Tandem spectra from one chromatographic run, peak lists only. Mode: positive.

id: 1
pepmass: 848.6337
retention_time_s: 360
peaks:
  117.0908: 49
  190.0547: 42
  245.9452: 43
  247.1506: 34
  297.0928: 30
  302.8339: 29
  371.1387: 29
  453.2115: 26
  722.9634: 33
  848.6401: 100

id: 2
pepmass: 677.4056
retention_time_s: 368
peaks:
  87.0431: 6
  172.9975: 5
  261.1469: 8
  284.1565: 5
  297.0735: 6
  631.3978: 10
  637.0006: 5
  674.4815: 5
  675.3739: 7
  677.4021: 100

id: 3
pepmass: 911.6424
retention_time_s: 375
peaks:
  99.0820: 100
  117.0932: 62
  143.0881: 92
  249.0627: 89
  604.9662: 87
  690.6702: 62
  755.0102: 76
  807.0650: 62
  813.2518: 78
  907.6348: 65

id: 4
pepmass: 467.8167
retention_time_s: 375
peaks:
  107.9636: 62
  117.0893: 62
  166.9457: 49
  286.9867: 49
  339.4174: 100
  355.2696: 56
  408.1710: 44
  447.2620: 49
  464.4366: 62
  465.2892: 73

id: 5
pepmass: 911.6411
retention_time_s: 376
peaks:
  100.0835: 4
  175.0202: 7
  238.0863: 5
  445.0526: 5
  487.1355: 5
  549.3440: 5
  638.1734: 5
  738.9271: 5
  907.6599: 8
  911.6298: 100

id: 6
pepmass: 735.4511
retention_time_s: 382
peaks:
  88.0465: 6
  136.1170: 7
  253.0621: 5
  258.8645: 5
  311.3082: 5
  332.8350: 9
  518.7664: 6
  551.3284: 4
  689.4369: 10
  735.4482: 100

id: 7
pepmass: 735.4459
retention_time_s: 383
peaks:
  83.0476: 7
  87.0422: 8
  166.0982: 9
  175.1325: 9
  283.8443: 8
  437.1909: 8
  591.5536: 10
  647.3968: 13
  689.4550: 8
  735.4529: 100

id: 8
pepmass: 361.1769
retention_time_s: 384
peaks:
  239.9536: 5
  244.9147: 7
  301.1474: 7
  328.2636: 7
  341.2458: 6
  355.6810: 12
  359.2562: 7
  361.1783: 100

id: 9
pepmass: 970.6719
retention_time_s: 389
peaks:
  143.0865: 18
  213.0098: 22
  226.9614: 15
  244.8747: 17
  284.9380: 17
  551.1975: 14
  847.9306: 23
  869.5129: 15
  967.6956: 19
  970.6652: 100

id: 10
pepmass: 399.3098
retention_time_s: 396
peaks:
  115.9603: 11
  133.0850: 6
  143.1063: 7
  244.9462: 5
  283.2582: 10
  313.2947: 5
  318.2633: 7
  334.9040: 7
  399.3106: 100

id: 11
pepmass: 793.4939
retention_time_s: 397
peaks:
  87.0440: 13
  88.0471: 9
  203.1238: 7
  209.0257: 8
  256.1239: 6
  528.7282: 7
  701.5125: 7
  747.4800: 13
  790.5721: 11
  793.4990: 100

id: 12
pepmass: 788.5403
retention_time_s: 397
peaks:
  87.0425: 26
  128.9535: 29
  136.1234: 32
  180.1130: 21
  358.3463: 25
  475.0807: 25
  519.7924: 22
  701.4740: 23
  747.4922: 23
  788.5487: 100

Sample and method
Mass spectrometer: maXis
Study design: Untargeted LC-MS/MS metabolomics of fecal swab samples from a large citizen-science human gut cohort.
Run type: blank
Dataset: AmericanGut3K dataset
Repository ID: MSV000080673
